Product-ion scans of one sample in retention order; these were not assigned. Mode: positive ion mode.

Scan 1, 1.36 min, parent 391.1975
148.9886	19
164.0731	19
198.0841	12
212.1030	19
216.0980	20
230.1159	100
231.1193	12
307.1474	35
355.1767	30
356.1755	12

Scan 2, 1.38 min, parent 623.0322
331.9392	9
393.9604	17
413.9681	11
415.9637	12
455.9804	19
475.9876	21
477.9833	36
540.0034	90
558.0143	32
623.0325	100

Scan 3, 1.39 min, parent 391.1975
150.0560	25
164.0767	14
182.0880	13
198.0843	22
216.0973	46
230.1152	100
307.1494	23
309.1637	37
355.1729	19
357.1879	19

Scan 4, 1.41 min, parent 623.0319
393.9613	17
413.9670	12
415.9630	13
455.9804	17
475.9873	20
477.9831	35
540.0028	93
541.0065	10
558.0144	34
623.0319	100

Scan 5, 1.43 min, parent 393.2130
150.0563	43
182.0873	16
198.0858	32
216.0970	100
230.1150	98
307.1483	24
309.1651	74
339.1775	20
355.1749	19
357.1892	24

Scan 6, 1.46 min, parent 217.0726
90.9010	19
98.9302	100
116.9448	54
132.9207	60
134.9586	33
142.9174	13
144.0444	87
145.0492	10
150.9335	76
152.9717	17

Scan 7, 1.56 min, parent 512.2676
132.0254	17
155.0472	34
171.0464	28
229.0941	100
230.0972	27
268.1094	14
286.1206	23
399.1752	42
400.1796	12
512.2704	26

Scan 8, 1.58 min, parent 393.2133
148.9895	20
150.0571	33
180.0726	19
212.1025	26
216.0972	87
217.1015	22
230.1153	100
309.1653	82
339.1773	24
357.1886	31

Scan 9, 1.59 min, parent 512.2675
127.0466	22
132.0281	12
155.0472	35
171.0433	23
229.0951	100
230.0963	15
286.1241	26
399.1813	47
400.1807	13
512.2709	20

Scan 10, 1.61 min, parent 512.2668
142.0129	11
155.0491	9
171.0443	29
227.1136	15
229.0951	100
230.0993	9
286.1189	27
381.2017	10
399.1792	41
512.2676	20

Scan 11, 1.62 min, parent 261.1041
98.9305	100
107.0067	20
116.9452	60
134.9582	44
136.0396	12
152.9732	22
154.0422	7
157.9832	5
158.9639	7
200.9512	5

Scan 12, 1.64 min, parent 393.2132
148.9904	22
150.0552	56
210.0890	23
212.1038	20
216.0968	68
230.1153	100
309.1612	38
310.1627	14
355.1742	20
357.1916	21

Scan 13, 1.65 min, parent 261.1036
71.9013	5
98.9305	100
107.0064	16
116.9449	53
134.9587	37
136.0388	7
152.9727	13
154.0399	10
194.9910	9
200.9545	4

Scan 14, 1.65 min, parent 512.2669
127.0468	18
155.0477	20
171.0444	37
199.1158	14
229.0948	100
230.0995	17
286.1198	18
399.1763	32
400.1788	11
512.2630	25

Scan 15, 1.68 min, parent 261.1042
98.9301	100
107.0046	11
116.9448	64
134.9590	34
136.0387	9
152.9728	8
155.0500	5
176.9751	6
194.9899	10
200.9543	5

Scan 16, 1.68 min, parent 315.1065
98.9310	9
104.9909	32
116.9446	7
134.9588	9
149.0248	100
150.0289	9
176.9599	4
292.9694	12

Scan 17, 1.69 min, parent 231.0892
130.0268	13
143.0368	47
144.0438	10
146.0247	7
154.0300	10
156.0463	17
157.0554	15
158.0630	100
159.0649	9
168.0489	25

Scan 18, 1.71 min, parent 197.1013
72.8867	13
90.9019	12
98.9308	36
116.9446	29
132.9200	45
134.9599	13
142.9180	15
150.9337	100
154.0396	10
168.9475	13

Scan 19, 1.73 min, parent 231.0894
130.0266	19
143.0369	48
144.0435	12
146.0241	10
154.0312	13
156.0466	12
157.0547	13
158.0627	100
159.0653	11
168.0489	31

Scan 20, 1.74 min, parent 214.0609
72.8853	13
90.9000	22
132.9198	90
142.9177	13
150.9343	100
154.0305	17
155.9389	13
167.0429	17
168.0495	44
168.9469	18

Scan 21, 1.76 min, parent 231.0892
130.0265	20
143.0369	43
144.0433	10
146.0244	8
154.0309	14
156.0470	13
157.0545	13
158.0630	100
159.0659	12
168.0488	30

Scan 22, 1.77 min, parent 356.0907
96.9833	5
98.9309	11
116.9465	10
134.9591	7
136.0245	100
137.0269	5
313.0925	7
331.1027	8

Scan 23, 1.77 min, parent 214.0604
72.8859	13
90.9016	25
130.9238	11
132.9204	89
142.9166	13
150.9337	100
154.0312	12
167.0396	12
168.0485	42
168.9476	15

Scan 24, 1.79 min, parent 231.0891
130.0266	17
143.0372	47
144.0436	12
146.0241	7
154.0309	12
156.0473	12
157.0542	12
158.0630	100
159.0670	9
168.0486	30

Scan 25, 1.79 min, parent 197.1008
70.0129	34
98.9305	39
100.0313	25
116.9450	35
124.0720	33
132.9210	75
150.9344	97
154.0397	100
169.1023	30
197.1012	48

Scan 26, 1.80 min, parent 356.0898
98.9307	15
116.9446	6
134.9588	10
136.0245	100
137.0285	5
289.0900	4
313.0926	13
331.1039	16

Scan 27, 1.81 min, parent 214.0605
72.8866	12
90.9010	25
132.9202	90
142.9167	15
150.9344	100
154.0307	12
155.9395	9
168.0497	25
168.9474	13
173.9549	8

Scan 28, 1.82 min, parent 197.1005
70.0130	33
98.0154	14
98.9308	25
124.0724	32
132.9202	37
150.9342	46
153.0315	15
154.0394	100
169.1020	18
197.1005	33

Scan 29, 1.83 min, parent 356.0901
98.9309	32
116.9451	26
134.9595	17
136.0241	100
152.9730	8
289.0902	9
295.0779	7
313.0925	18
331.1031	35
332.1093	9

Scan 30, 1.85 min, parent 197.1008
70.0130	41
72.0294	15
98.0150	18
124.0728	34
132.9211	23
150.9343	34
153.0313	17
154.0397	100
169.1011	21
197.1002	35

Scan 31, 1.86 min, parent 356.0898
98.9302	92
116.9451	45
134.9591	27
136.0242	100
152.9744	14
289.0898	23
295.0785	13
313.0929	43
314.0959	12
331.1034	77

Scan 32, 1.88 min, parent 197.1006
70.0132	39
98.0151	19
98.9306	17
124.0734	39
132.9204	25
150.9342	27
153.0313	16
154.0396	100
169.1023	26
197.1004	36

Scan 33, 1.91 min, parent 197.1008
70.0132	45
98.0153	24
98.9308	18
124.0727	37
132.9203	30
141.1026	20
150.9341	35
154.0396	100
169.1015	25
197.1012	42

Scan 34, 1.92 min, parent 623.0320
393.9608	15
413.9678	11
415.9626	11
455.9813	14
475.9879	17
477.9825	31
540.0023	83
541.0053	10
558.0137	27
623.0327	100

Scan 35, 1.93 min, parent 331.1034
104.9899	29
116.9459	7
149.0248	100
150.0267	13

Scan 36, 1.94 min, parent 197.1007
70.0126	39
98.0157	27
98.9309	27
124.0723	31
132.9205	41
150.9341	64
153.0318	20
154.0396	100
169.1023	32
197.1010	39

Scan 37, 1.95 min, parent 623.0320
393.9583	15
413.9673	10
415.9622	10
455.9789	13
475.9876	16
477.9833	31
540.0026	78
541.0046	9
558.0138	28
623.0320	100

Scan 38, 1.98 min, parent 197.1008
70.0134	32
98.0154	21
98.9311	49
116.9449	33
124.0725	39
132.9207	87
142.9172	25
150.9338	100
154.0402	64
197.1009	37

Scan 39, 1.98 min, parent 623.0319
393.9622	16
413.9674	10
415.9634	11
455.9807	17
475.9880	19
477.9831	31
540.0036	83
541.0059	9
558.0137	32
623.0321	100

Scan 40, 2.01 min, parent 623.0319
393.9602	16
413.9661	12
415.9621	13
455.9810	15
475.9872	19
477.9833	35
540.0025	86
541.0038	9
558.0141	30
623.0314	100

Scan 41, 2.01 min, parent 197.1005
70.0135	17
98.9305	45
116.9451	34
132.9207	74
134.9590	19
150.9341	100
152.9717	17
154.0395	47
169.1023	19
197.1005	23

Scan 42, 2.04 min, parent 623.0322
393.9602	17
413.9664	12
415.9633	11
455.9810	15
475.9882	21
477.9832	35
540.0029	88
541.0071	11
558.0143	34
623.0313	100

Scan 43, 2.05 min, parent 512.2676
127.0476	13
155.0472	30
171.0456	23
199.1160	10
229.0941	100
230.0965	11
286.1217	25
399.1772	38
400.1815	11
512.2682	36

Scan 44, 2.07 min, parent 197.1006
90.9015	28
98.9303	51
116.9445	34
124.0717	22
132.9201	92
134.9586	19
142.9172	17
150.9341	100
154.0398	55
197.0993	28

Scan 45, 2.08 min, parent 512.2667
127.0475	12
132.0274	11
155.0474	26
171.0459	26
227.1134	11
229.0943	100
230.0974	11
286.1215	22
399.1778	43
512.2696	32

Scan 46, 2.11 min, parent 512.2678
127.0475	18
132.0271	10
155.0478	27
171.0447	23
229.0942	100
230.0973	10
286.1220	22
399.1779	34
400.1819	11
512.2671	29

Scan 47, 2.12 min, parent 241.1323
70.0129	27
98.9305	100
116.9447	44
134.9590	33
138.9818	5
152.9718	9
158.9628	6
174.9513	5
176.9507	7
218.9682	5

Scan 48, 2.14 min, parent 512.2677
127.0472	20
155.0474	22
171.0455	28
227.1142	10
229.0946	100
230.0972	13
286.1219	19
399.1770	41
400.1821	11
512.2658	22

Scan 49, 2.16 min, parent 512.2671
127.0480	14
155.0470	28
171.0453	22
199.1163	13
229.0943	100
230.0973	15
268.1095	10
286.1211	27
399.1778	39
512.2668	26

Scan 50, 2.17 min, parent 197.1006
70.0125	24
90.9016	23
98.0150	25
98.9308	57
116.9453	34
132.9204	96
150.9345	100
154.0395	78
169.1013	26
197.1014	33

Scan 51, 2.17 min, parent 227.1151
86.0120	58
114.0140	47
114.0494	37
125.0319	83
136.0744	47
153.0686	24
170.0375	52
181.0677	71
199.1153	45
227.1147	100

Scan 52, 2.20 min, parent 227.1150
86.0120	79
114.0129	54
114.0486	35
125.0321	82
136.0748	32
153.0678	28
170.0373	33
181.0673	56
199.1175	26
227.1151	100

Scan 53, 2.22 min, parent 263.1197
91.0076	6
98.9303	13
99.9349	13
103.0098	8
116.0299	32
116.9451	9
120.0405	100
120.9383	6
121.0447	9
134.9571	9

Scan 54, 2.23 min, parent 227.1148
86.0123	73
114.0129	48
114.0501	30
125.0312	100
136.0752	42
143.0379	51
153.0688	43
158.0620	86
181.0669	60
227.1149	74

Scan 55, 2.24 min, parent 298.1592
70.0138	11
86.0473	13
98.0523	14
98.9310	15
134.9608	7
136.0242	100
164.0598	18
167.1235	17
195.1205	12
201.0990	11

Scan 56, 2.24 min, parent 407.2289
86.0478	14
129.0642	11
164.0762	33
194.0876	14
196.1045	22
212.1038	34
230.1153	100
323.1835	71
325.1989	11
371.2080	32

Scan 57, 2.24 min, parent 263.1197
70.0130	5
98.9308	16
102.9276	5
103.0107	7
116.0294	20
116.9441	10
120.0406	100
121.0436	7
134.9574	5
214.9958	5

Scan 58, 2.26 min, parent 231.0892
130.0266	17
143.0367	49
144.0439	9
146.0246	9
154.0314	13
156.0466	13
157.0542	14
158.0630	100
159.0662	8
168.0490	29

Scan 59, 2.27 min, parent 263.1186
70.0133	11
91.0068	4
98.9306	11
103.0103	11
116.0297	22
116.9449	6
120.0403	100
121.0449	8

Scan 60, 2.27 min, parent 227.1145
125.0309	16
130.0271	31
143.0375	83
154.0313	14
156.0458	22
157.0536	12
158.0630	100
167.0407	15
168.0480	32
227.1159	20

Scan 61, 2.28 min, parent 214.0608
90.9012	20
132.9204	62
142.9174	14
150.9340	100
154.0318	24
155.0370	9
155.9393	13
167.0411	26
168.0487	57
168.9491	12

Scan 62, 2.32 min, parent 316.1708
70.0135	11
86.0482	33
87.0505	5
104.9902	29
116.0291	79
116.9444	5
128.0680	16
149.0246	52
173.0975	100
174.0998	12

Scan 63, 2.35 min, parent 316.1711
70.0131	8
86.0487	42
104.9901	21
116.0295	69
128.0680	9
149.0249	45
150.0281	6
173.0971	100
174.1008	7

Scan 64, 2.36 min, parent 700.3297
132.0271	8
173.0623	9
189.0577	100
190.0633	10
359.1466	8
549.7370	9
592.2910	12
592.7955	9
606.2914	13
700.3275	18

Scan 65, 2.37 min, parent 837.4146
155.0462	11
286.1212	23
465.1876	10
495.2497	10
527.2423	18
534.2615	7
552.2748	18
584.2653	22
585.2650	8
837.4161	100

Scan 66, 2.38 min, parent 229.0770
125.0315	48
130.0284	5
143.0368	12
153.0678	13
158.0633	20
168.0490	7
181.0670	100
182.0703	9

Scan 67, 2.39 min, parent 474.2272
70.0133	28
110.0289	41
127.0471	39
155.0470	32
171.0447	23
229.0937	100
282.1020	70
286.1222	28
353.2054	21
452.1808	43

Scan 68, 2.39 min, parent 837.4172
155.0470	8
286.1213	31
465.1900	16
465.6892	8
495.2513	11
527.2434	9
552.2739	21
584.2656	21
585.2719	8
837.4174	100

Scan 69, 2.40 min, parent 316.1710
70.0139	12
84.0329	6
86.0483	40
98.9303	8
104.9898	26
116.0294	41
116.9452	6
149.0247	100
150.0291	9
173.0982	84

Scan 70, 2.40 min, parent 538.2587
70.0129	26
110.0290	25
127.0487	57
132.0267	32
155.0480	48
229.0946	100
286.1201	44
410.1687	46
536.2214	48
536.7231	34

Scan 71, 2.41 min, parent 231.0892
125.0314	19
130.0265	18
143.0371	53
144.0430	12
156.0472	16
157.0554	13
158.0630	100
168.0486	31
181.0667	30
183.0627	29

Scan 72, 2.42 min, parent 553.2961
70.0128	12
127.0479	51
155.0474	98
156.0508	11
229.0947	100
230.0974	11
250.1335	12
286.1214	41
325.1707	9
553.2960	22

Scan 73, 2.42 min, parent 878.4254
283.1207	16
286.1233	40
453.2007	15
456.2058	15
553.2620	34
610.2826	15
785.8851	38
786.3912	16
814.8975	11
878.4271	100

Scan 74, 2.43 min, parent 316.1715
70.0141	20
86.0491	37
98.9332	8
104.9903	33
116.0294	39
116.9450	10
149.0248	100
173.0981	61
174.1003	9
292.9655	12

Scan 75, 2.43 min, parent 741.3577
86.0114	11
155.0460	11
186.0466	8
189.0586	100
190.0579	15
204.0702	8
226.0931	9
286.1225	10
520.7702	8
622.0328	9

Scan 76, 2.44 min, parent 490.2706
198.0856	52
212.1029	39
216.0979	100
230.1149	94
234.1115	37
263.1562	57
291.1534	36
293.1694	22
311.1817	82
329.1932	23

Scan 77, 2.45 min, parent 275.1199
70.0133	100
98.9306	14
105.0260	8
116.9443	8
120.0408	13
132.0425	49
133.0493	9
150.9349	10
156.0452	10
178.0566	7

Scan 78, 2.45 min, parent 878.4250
138.0173	19
168.0351	18
186.0493	20
204.0605	46
286.1212	40
453.2013	16
456.2041	23
785.8815	28
786.3848	35
878.4276	100

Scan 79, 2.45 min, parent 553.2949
127.0474	49
155.0473	100
229.0944	78
235.0594	26
250.1348	12
286.1205	25
304.0873	24
322.0980	27
325.1718	12
553.2952	22

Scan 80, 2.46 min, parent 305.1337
70.0130	19
84.0322	21
112.0336	100
113.0363	8
120.0400	9
144.0447	15
162.0592	24
208.0723	27
259.1227	6
305.1333	8

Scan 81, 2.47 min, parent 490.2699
110.0282	26
129.0639	27
198.0859	31
212.1026	41
216.0972	100
230.1140	55
234.1097	53
263.1555	85
291.1521	36
311.1806	95

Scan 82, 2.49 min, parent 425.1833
116.0283	20
120.0410	18
166.0288	23
198.0632	21
246.0906	15
263.1194	15
264.1028	100
265.1062	19
341.1351	47
389.1607	44

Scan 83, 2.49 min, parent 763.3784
127.0496	27
143.0804	28
155.0479	40
171.0461	47
189.0584	29
260.1018	64
286.1205	35
511.2534	100
511.7542	52
539.7737	28

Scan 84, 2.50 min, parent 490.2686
120.0406	40
145.0608	62
171.0441	80
198.0862	46
212.1030	35
216.0981	100
230.1148	40
234.1097	43
263.1554	95
311.1818	68

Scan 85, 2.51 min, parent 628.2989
86.0127	31
143.0460	20
171.0448	50
228.0744	27
302.1543	100
303.1598	28
359.1813	25
529.2602	82
530.2601	26
628.3008	22

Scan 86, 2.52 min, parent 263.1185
70.0131	7
98.9304	14
103.0097	13
110.0281	5
116.0299	29
116.9453	7
120.0406	100
121.0419	8
162.9876	4

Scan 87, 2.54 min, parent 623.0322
393.9596	15
413.9670	11
415.9645	12
455.9806	12
475.9860	20
477.9835	33
540.0029	85
541.0034	8
558.0147	31
623.0325	100

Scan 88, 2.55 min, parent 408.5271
83.9961	100
86.0482	78
102.0107	63
110.0288	80
116.0290	63
129.0639	51
217.0565	56
227.0422	46
245.0546	46
323.1817	66

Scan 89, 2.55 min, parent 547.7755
86.0486	24
102.0105	21
110.0292	27
116.0294	31
129.0640	19
217.0560	81
245.0547	100
253.1085	39
494.2693	20
547.7752	34

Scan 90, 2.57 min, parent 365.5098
83.9963	37
86.0484	58
102.0109	36
110.0291	100
116.0293	46
129.0635	60
215.1139	30
217.0566	49
235.0952	29
253.1087	31

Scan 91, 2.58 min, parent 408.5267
83.9962	74
86.0488	52
102.0105	66
110.0289	99
116.0296	66
129.0636	45
197.1023	39
230.1153	59
245.0555	38
323.1818	100

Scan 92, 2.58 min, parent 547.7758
86.0494	23
102.0100	21
110.0289	34
116.0293	37
217.0569	76
235.0964	23
245.0542	100
253.1093	34
494.2679	24
547.7766	48

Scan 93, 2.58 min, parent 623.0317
393.9604	14
413.9685	10
415.9632	11
455.9793	14
475.9864	15
477.9833	30
540.0031	84
541.0047	8
558.0132	30
623.0325	100

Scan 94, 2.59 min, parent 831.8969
189.0583	54
230.0909	25
244.1078	26
422.1979	28
430.1847	54
450.1874	57
507.2149	87
620.3077	36
829.3864	24
831.8956	100

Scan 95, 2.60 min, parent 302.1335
114.0127	7
116.0292	7
130.0271	12
132.0430	38
133.0460	5
142.0288	9
144.0450	9
159.0585	100
160.0616	11
170.0285	14

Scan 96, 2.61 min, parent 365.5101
83.9963	30
86.0483	34
102.0105	33
110.0288	100
116.0285	44
129.0630	57
197.1005	29
217.0565	52
235.0962	23
251.1303	23

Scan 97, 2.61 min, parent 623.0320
393.9604	17
413.9673	13
415.9638	11
455.9822	14
475.9878	21
477.9837	31
540.0025	89
541.0068	11
558.0132	30
623.0322	100

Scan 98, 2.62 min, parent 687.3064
101.0271	22
127.0481	25
189.0584	29
213.0628	23
217.0559	22
241.0591	41
304.1443	100
596.2855	43
596.7886	25
687.3123	22

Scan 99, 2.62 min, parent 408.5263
83.9962	78
86.0480	44
102.0115	55
110.0289	100
116.0292	86
129.0639	68
217.0569	50
323.1831	47
327.1100	48
345.1183	71

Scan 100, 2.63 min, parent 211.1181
70.0130	31
86.0490	22
98.0153	10
114.0501	15
138.0909	28
153.0317	12
154.0397	100
155.1197	11
183.1194	22
211.1183	34

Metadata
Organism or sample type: Xenorhabdus hominickii
MS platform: impact HD
This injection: strain: DSM 17903; medium: DSMZ medium 830; setting: growth temperature 30 C; extract: methanol
Dataset: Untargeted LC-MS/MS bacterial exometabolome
